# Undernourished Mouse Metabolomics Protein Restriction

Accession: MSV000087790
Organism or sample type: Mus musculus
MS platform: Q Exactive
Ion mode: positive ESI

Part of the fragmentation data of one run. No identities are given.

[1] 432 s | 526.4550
427.3636  12
421.2800  3
409.3524  5
341.3096  11
197.0841  5
155.0122  3
149.0984  100
121.1031  3
109.1030  4
106.0514  3
98.9857  5
95.0869  5
93.0713  4
88.0406  10
81.0712  7
71.0866  4
67.0553  5
57.0710  5
55.0553  3

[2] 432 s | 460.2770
415.2154  10
281.1415  5
179.0714  3
149.0984  6
135.0825  27
129.0570  3
119.0874  100
111.0459  4
109.1028  5
107.0871  23
105.0719  5
99.0818  4
95.0868  8
94.9724  4
93.0716  4
91.0554  9
81.0712  7
69.0347  7
67.0555  6
55.0553  5

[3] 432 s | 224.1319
224.1314  100
200.9755  7
177.9592  3
165.0570  34
159.9716  25
156.9848  3
155.9771  6
141.9608  19
131.9766  6
121.0666  23
119.0510  8
113.9655  34
105.0465  4
103.0558  4
97.9704  7
96.9390  2
95.0506  4
93.0713  61
91.0556  19
79.0554  21
77.0398  2
72.9381  6
60.0819  9
58.0662  13
56.9433  8
53.0397  2

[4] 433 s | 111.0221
97.0110  42
89.0035  4
88.0055  100
87.0054  7
83.0618  3
79.0000  4
70.0662  16

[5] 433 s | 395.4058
395.4050  91
378.3777  5
322.3144  4
271.1245  4
256.2671  6
123.1187  43
95.0868  4
84.0820  100
81.0711  16
67.0552  4
58.0662  58
57.0710  5

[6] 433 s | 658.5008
311.2262  19
295.2299  23
293.2149  100
277.2203  27
275.2044  19
211.1358  22
189.1148  13
173.1198  12
163.1143  12
157.1248  20
151.1143  22
145.1030  13
137.0983  14
133.1033  16
131.0874  16
125.0980  16
121.1031  20
121.0660  14
119.0873  21
109.1028  23
107.0871  26
105.0714  25
99.0819  23
97.1026  19
95.0870  41
95.0506  11
93.0712  28
91.0557  21
83.0867  16
81.0711  41
81.0347  16
79.0554  24
71.0866  23
69.0709  23
67.0553  46
55.0554  39

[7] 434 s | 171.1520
171.1517  100
121.9769  3
100.1139  8
89.0723  91
83.0867  32
72.0455  94
55.0553  21

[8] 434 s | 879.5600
638.6085  6
551.6556  6
550.9744  5
440.2830  69
422.2720  40
379.2303  6
312.0395  5
299.2623  100
287.8771  5
268.2677  10
155.0125  8
95.0869  11
85.1024  8
83.0866  9
81.0709  6
71.0867  9
69.0710  5
66.0006  4
62.0611  26
57.0710  20

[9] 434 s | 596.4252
569.5305  3
543.3754  12
373.2791  7
355.2683  100
337.2585  7
319.2455  3
273.1887  4
239.1840  4
227.1455  4
213.1667  4
211.1502  4
209.1358  5
199.1498  6
189.1141  4
187.1517  4
185.1356  6
179.0274  3
159.1194  7
157.1037  6
147.1188  8
145.1034  10
133.1033  9
131.0877  6
121.1027  4
119.0874  11
117.0714  3
109.1028  7
107.0872  7
105.0716  6
101.0612  4
97.1026  4
95.0868  9
93.0713  8
91.0556  4
81.0711  8
79.0554  7

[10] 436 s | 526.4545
427.3639  11
421.2763  4
341.3102  16
197.0830  4
155.0129  6
149.0983  100
121.1029  4
109.1029  5
106.0514  6
99.0819  4
98.9858  6
95.0869  7
93.0713  4
88.0406  12
85.1024  4
83.0867  4
81.0711  8
71.0867  8
69.0709  7
67.0553  5
57.0710  9

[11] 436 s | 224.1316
224.1313  100
200.9749  7
165.0571  42
159.9716  27
159.9495  3
155.9767  8
141.9608  22
137.9660  3
131.9764  10
121.0667  29
119.0508  8
118.9450  2
114.9497  3
113.9654  40
105.0463  4
97.9702  8
95.0503  6
93.0713  71
91.0555  19
79.0554  25
77.0396  4
72.9382  7
60.0819  11
58.0663  14
56.9433  9
53.0396  3

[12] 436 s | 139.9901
116.9737  100
83.0616  10
69.0709  9
58.0662  41
57.9360  27
51.9795  5

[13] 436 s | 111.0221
97.0111  41
93.0463  5
89.0033  3
88.0055  100
87.0054  7
79.0005  3
70.0662  17

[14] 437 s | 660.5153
313.2427  52
295.2310  100
295.1996  10
277.2201  48
195.1407  11
189.1147  16
173.1202  27
169.1247  9
165.1295  10
161.1349  9
155.1090  12
151.1141  13
149.1349  9
141.1295  23
135.1189  14
133.1033  12
125.0980  17
123.1187  9
121.1027  14
109.1029  27
107.0873  17
99.0818  26
97.1027  18
95.0871  27
95.0506  9
93.0714  22
91.0557  14
83.0867  12
83.0505  11
81.0711  33
79.0554  25
71.0866  28
71.0503  8
69.0709  18
67.0554  50
55.0553  25

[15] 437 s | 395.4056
395.4051  100
378.3772  6
322.3159  6
272.1311  10
271.1230  13
256.2677  5
254.7194  3
226.1245  6
212.1110  4
199.0286  3
144.8922  3
124.0775  3
123.1188  31
107.0872  3
95.0875  3
84.0820  82
81.0712  21
71.0866  5
67.0554  4
58.0663  50
57.0709  4

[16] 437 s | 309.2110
291.1999  63
273.1895  4
263.2048  5
245.1937  7
193.1253  100
177.1304  3
171.1042  10
165.0936  75
153.0932  5
151.1143  6
135.0826  6
125.0981  4
123.0459  9
109.1030  6
109.0301  5
107.0872  10
99.0820  8
95.0870  4
95.0505  3
93.0713  7
91.0559  3
83.0868  4
81.0712  8
81.0348  5
79.0554  10
71.0866  11
67.0554  15
55.0554  9

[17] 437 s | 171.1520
171.1518  100
100.1134  3
89.0723  81
83.0867  23
72.0455  90
55.0554  17

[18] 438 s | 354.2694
309.2100  14
291.1998  100
263.2042  4
245.1933  4
193.1254  95
171.1039  5
165.0934  41
153.0933  3
151.1133  3
135.0823  5
125.0980  4
123.0468  4
109.1029  6
107.0872  7
99.0818  5
93.0713  6
81.0710  6
79.0554  8
71.0866  7
67.0553  8
55.0553  5

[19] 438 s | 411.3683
411.3707  14
277.2213  4
203.1463  9
189.1302  89
175.1145  20
174.1070  13
149.0984  100
123.1189  3
121.1030  5
119.0874  3
111.1189  3
109.1028  5
107.0869  3
105.0713  5
99.0819  4
95.0870  9
93.0714  8
91.0556  3
81.0710  7
71.0867  6
69.0709  12
67.0553  5
57.0711  4
55.0553  4

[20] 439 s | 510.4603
433.3159  5
429.3385  10
411.3700  31
339.2953  7
286.7788  5
203.1462  9
191.1092  12
189.1303  100
175.1138  14
151.0776  16
149.0984  83
144.0084  5
121.1030  8
119.0874  5
109.1028  6
109.0663  6
107.0874  7
104.0511  5
104.0438  5
97.1028  6
95.0872  8
93.0712  11
91.8942  4
91.0555  6
83.9288  4
83.0870  9
81.0710  14
79.0554  5
71.0868  5
69.0710  12
67.0553  9
55.0553  6

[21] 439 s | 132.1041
117.9610  4
115.9657  7
98.0086  9
97.0110  21
89.0032  25
88.0056  46
86.0977  100
69.0710  7

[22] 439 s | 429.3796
411.3692  7
205.1255  4
203.1456  7
191.1095  8
189.1302  53
175.1144  12
174.1064  6
151.0777  20
149.0984  100
121.1029  7
105.0714  6
95.0871  9
93.0713  4
81.0711  4
79.0554  3
69.0708  5

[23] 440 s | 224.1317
224.1315  100
200.9754  9
182.9880  2
177.9588  5
165.0571  36
159.9717  25
155.9777  8
141.9608  22
137.9663  3
131.9765  9
121.0667  24
119.0510  7
114.9497  2
113.9655  48
105.0462  2
97.9704  11
95.0505  5
93.0713  70
91.0555  17
90.9491  2
79.0554  20
73.0656  2
72.9382  7
60.0819  5
58.0662  13
56.9434  10
53.0396  3

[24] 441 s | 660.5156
313.2417  73
295.2311  100
293.2145  9
277.2200  49
259.2102  8
241.1989  8
213.1522  9
195.1406  15
189.1154  10
173.1196  15
169.1250  9
163.1139  10
151.1142  17
147.1196  9
145.1033  10
141.1297  19
135.1189  10
133.1035  9
125.0978  14
121.1029  13
119.0872  10
109.1031  20
107.0872  22
99.0819  22
97.1028  15
95.0870  28
93.0715  22
91.0554  14
83.0867  15
81.0710  29
79.0555  17
71.0866  21
69.0708  13
67.0554  45
57.0711  9
55.0554  17

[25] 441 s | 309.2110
291.1999  78
273.1890  4
263.2039  6
245.1939  8
193.1258  11
177.1300  5
171.1042  11
165.0936  100
153.0934  4
151.1140  7
135.0823  7
125.0980  7
117.0717  3
109.1028  8
109.0301  7
107.0872  13
99.0818  6
97.1027  5
95.0870  4
93.0714  11
91.0556  3
83.0867  4
81.0711  8
81.0347  3
79.0554  12
71.0867  7
69.0709  4
67.0553  20
55.0554  10

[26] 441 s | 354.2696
309.2108  12
291.8925  4
291.2000  100
273.1891  4
245.1939  5
193.1254  5
177.2148  4
171.1039  5
165.0935  41
153.0941  4
135.0827  4
109.1029  6
107.0871  11
99.0818  7
93.0711  4
81.0712  6
79.0555  7
71.0866  4
67.0554  12
55.0554  7

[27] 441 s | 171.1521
171.1519  100
167.1656  4
100.1135  7
90.9910  3
89.0723  80
83.0868  23
72.0455  97
55.0554  24

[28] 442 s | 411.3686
411.3687  19
203.1464  12
189.1304  97
188.1226  4
175.1146  22
174.1067  15
161.1352  4
149.0986  100
121.1031  7
109.1031  4
105.0714  3
95.0871  5
93.0714  7
84.0822  5
83.0868  5
81.0711  7
79.0557  3
69.0711  10
55.0554  5

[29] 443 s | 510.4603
429.3807  6
415.5042  4
411.3687  35
341.8635  4
339.2947  12
231.7369  4
203.1460  10
189.1304  100
175.1147  12
165.0938  4
149.0985  77
145.1039  4
135.1192  4
121.1029  6
111.1186  4
110.8489  3
109.1026  5
107.0874  4
95.0869  9
93.0713  10
84.9966  4
83.0867  6
81.0711  10
79.0553  7
69.0709  6
67.0553  6
55.0553  12

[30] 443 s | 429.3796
411.3687  11
203.1463  11
189.1303  70
175.1143  12
174.1061  8
149.0985  100
121.1030  6
95.0871  6
93.0715  5
81.0712  6
69.0710  7

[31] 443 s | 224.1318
224.1315  100
200.9754  6
177.9592  3
165.0571  37
159.9717  29
159.9487  2
155.9772  6
141.9608  26
131.9764  7
121.0668  24
119.0512  7
114.9497  2
113.9655  47
105.0463  3
103.0559  3
97.9702  11
96.9391  3
95.0505  5
93.0713  64
91.0557  17
79.0554  20
77.0399  2
72.9383  7
60.0820  9
58.0663  13
56.9433  9

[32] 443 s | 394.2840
273.2613  4
217.1976  5
191.1820  7
177.1659  5
163.1509  9
161.1349  6
149.1348  24
147.1190  6
137.1347  4
135.1189  21
133.1033  4
123.1189  22
122.0289  53
121.1031  34
119.0871  11
109.1028  40
107.0871  33
105.0716  10
105.0020  9
97.1025  4
95.0870  62
93.0713  33
91.0556  7
88.0228  4
86.9910  3
83.0869  10
81.0711  100
79.0554  15
76.0228  9
69.0710  27
67.0554  23
58.9962  3
57.0710  6
55.0553  10

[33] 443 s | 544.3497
544.3479  37
526.3387  7
184.0762  95
125.0019  28
104.1086  100
95.0869  4
93.0712  4
86.0977  48
81.0711  5
71.0866  3
71.0740  5
67.0554  5
60.0819  16

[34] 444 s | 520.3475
520.3481  37
502.3386  7
184.0763  96
125.0019  28
104.1087  100
95.0869  4
86.0978  54
81.0711  4
71.0741  5
67.0553  3
60.0819  16
55.0553  3

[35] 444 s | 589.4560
589.4555  100
571.4441  21
553.4340  7
466.2350  7
465.2298  11
464.2249  12
455.3599  6
303.1753  30
299.1437  95
297.1290  7
271.1495  9
189.1154  6
180.1051  52
145.1037  9
143.0878  6
133.1034  7
131.0876  11
125.0982  11
124.0777  7
119.0872  14
117.0719  8
109.1032  11
107.0871  14
105.0716  11
99.0821  10
97.1026  20
95.0870  19
93.0714  17
91.0557  13
83.0868  19
81.0713  21
79.0554  17
71.0867  33
69.0712  9
67.0554  22
55.0554  35

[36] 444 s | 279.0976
279.0976  100
270.1811  2
219.0604  37
209.1569  2
204.0468  6
202.7853  2
201.0496  30
173.0543  4
159.1198  3
149.0259  39
145.1027  2
137.1350  4
135.1192  3
124.0889  5
123.1186  5
121.1030  4
109.1032  13
108.0466  5
95.0871  31
93.0715  6
92.0510  3
91.0554  3
83.0868  3
81.0712  35
79.0556  5
77.0402  2
74.0193  2
69.0710  5
67.0554  35
57.0711  3
55.0554  2

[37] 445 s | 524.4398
467.8966  5
443.3575  14
425.3463  15
399.2951  6
340.3771  6
283.8187  5
205.1249  7
183.0189  5
165.0935  48
163.1476  5
149.0984  100
131.0872  5
126.0240  21
123.0819  6
121.1033  6
119.0877  6
109.1026  7
105.0715  10
95.0870  9
93.0713  10
91.0555  6
81.0710  9
79.0554  7
69.0710  7
67.0554  5
65.9093  5
55.0553  4

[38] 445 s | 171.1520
171.1518  92
160.9598  3
89.0723  85
83.0868  25
72.0455  100
55.0554  19

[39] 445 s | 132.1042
117.9611  5
115.9661  8
98.0086  13
97.0111  22
89.0033  29
88.0056  56
86.0977  100
69.0710  6

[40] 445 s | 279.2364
279.2358  33
270.0421  6
219.0603  100
204.0470  20
201.0493  80
173.0539  13
156.0135  8
149.0256  98
137.1352  7
133.1029  7
124.0889  7
123.1187  12
121.0310  8
109.1027  21
108.0458  14
107.0872  7
95.0870  78
93.0712  11
91.0556  6
81.0712  81
79.0553  16
69.0709  10
67.0553  68
55.0553  10
